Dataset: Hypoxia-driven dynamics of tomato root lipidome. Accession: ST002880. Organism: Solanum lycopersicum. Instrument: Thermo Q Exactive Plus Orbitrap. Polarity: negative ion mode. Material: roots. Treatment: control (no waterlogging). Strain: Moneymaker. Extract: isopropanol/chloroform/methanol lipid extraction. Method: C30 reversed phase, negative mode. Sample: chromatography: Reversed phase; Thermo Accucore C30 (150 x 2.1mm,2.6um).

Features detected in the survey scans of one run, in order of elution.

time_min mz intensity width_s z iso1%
0.06 325.8957 1.4e5 6 - -
0.06 116.8862 6.7e4 17 - -
0.15 131.9143 4.2e5 3 - -
0.16 335.9120 3.1e5 46 - -
0.16 134.9205 1.4e5 28 - -
0.17 419.8747 8.1e4 24 - -
0.17 408.9407 6.3e4 26 - -
0.21 100.9244 4.2e5 10 - -
0.24 131.9143 4.0e5 10 - -
0.27 134.8933 3.9e5 10 - -
0.30 117.9176 3.6e5 6 - -
0.32 144.9796 8.7e4 5 - -
0.34 100.9244 4.0e5 2 - -
0.34 115.9152 1.1e5 13 - -
0.34 144.9165 1.2e5 9 - -
0.34 115.9154 9.8e4 16 - -
0.34 144.8661 9.3e4 4 - -
0.36 117.9176 3.9e5 4 - -
0.36 100.9244 3.6e5 6 - -
0.37 115.9606 7.8e4 4 - -
0.38 134.8933 4.1e5 8 - -
0.38 131.9143 3.1e5 5 - -
0.39 115.8793 8.8e4 7 - -
0.42 146.9375 6.9e4 30 - -
0.47 144.9164 1.1e5 19 - -
0.51 100.9244 3.4e5 4 - -
0.51 115.9603 9.0e4 6 - -
0.52 134.8933 4.1e5 15 - -
0.52 117.9176 3.9e5 8 - -
0.52 131.9143 3.0e5 6 - -
0.52 193.9304 6.2e4 24 - -
0.52 144.8668 7.0e4 5 - -
0.55 115.9151 9.0e4 9 - -
0.57 100.9244 3.0e5 7 - -
0.57 131.9143 2.8e5 3 - -
0.57 115.8784 7.9e4 6 - -
0.63 117.9176 3.5e5 6 - -
0.64 131.9143 2.6e5 3 - -
0.66 131.9143 2.6e5 3 - -
0.69 117.9176 3.5e5 3 - -
0.71 100.9244 3.0e5 8 - -
0.71 115.9152 8.9e4 17 - -
0.76 363.9433 1.5e5 44 - -
0.76 144.9782 8.7e4 4 - -
0.77 101.9399 1.9e5 10 - -
0.78 144.8650 8.0e4 4 - -
0.81 115.8782 7.3e4 12 - -
0.82 179.8913 3.0e5 6 - -
0.85 163.8963 5.0e5 5 - -
0.85 137.8905 4.9e5 5 - -
0.85 131.9143 4.3e5 5 - -
0.85 118.9254 3.1e5 12 - -
0.85 261.9141 2.0e5 16 - -
0.85 183.8970 1.7e5 14 - -
0.85 158.9799 1.7e5 10 - -
0.85 165.8363 1.6e5 6 - -
0.85 115.9152 1.5e5 17 - -
0.85 115.9602 1.4e5 6 - -
0.85 138.8887 1.1e5 9 - -
0.85 144.8668 1.0e5 6 - -
0.85 144.9796 8.8e4 3 - -
0.87 186.9173 3.4e5 9 - -
0.87 208.8446 3.0e5 6 - -
0.87 393.0496 3.0e5 13 - -
0.87 119.9456 2.9e5 6 - -
0.87 337.0778 2.7e5 6 - -
0.87 374.1245 2.4e5 11 - -
0.87 268.0310 2.2e5 6 - -
0.87 127.0364 1.8e5 11 - -
0.87 659.2164 1.6e5 6 - -
0.87 565.1923 1.6e5 11 - -
0.87 474.1770 1.6e5 8 - -
0.87 168.8566 1.5e5 6 - -
0.87 296.0623 1.4e5 6 - -
0.87 163.8392 1.4e5 8 - -
0.87 221.0297 1.2e5 8 - -
0.87 226.9624 1.0e5 9 - -
0.87 623.2395 1.0e5 11 - -
0.87 188.9145 1.0e5 8 - -
0.87 423.0880 1.0e5 6 - -
0.87 456.0651 9.7e4 8 - -
0.87 472.1065 9.6e4 8 - -
0.87 213.0147 8.2e4 8 - -
0.87 176.8885 7.7e4 6 - -
0.90 296.8902 5.1e5 6 - -
0.90 230.8995 5.0e5 6 - -
0.90 355.1023 4.9e5 8 1 19
0.90 160.9145 4.9e5 8 - -
0.90 364.0958 4.8e5 8 1 19
0.90 157.0495 4.7e5 12 - -
0.90 261.1342 4.6e5 11 - -
0.90 120.9263 4.6e5 9 - -
0.90 391.0802 4.6e5 8 - -
0.90 129.0544 4.4e5 16 - -
0.90 348.0538 4.3e5 6 - -
0.90 332.9219 4.2e5 8 - -
0.90 244.8765 4.2e5 6 - -
0.90 142.9974 4.0e5 13 - -
0.90 322.8930 4.0e5 8 - -
0.90 196.0243 3.9e5 11 - -
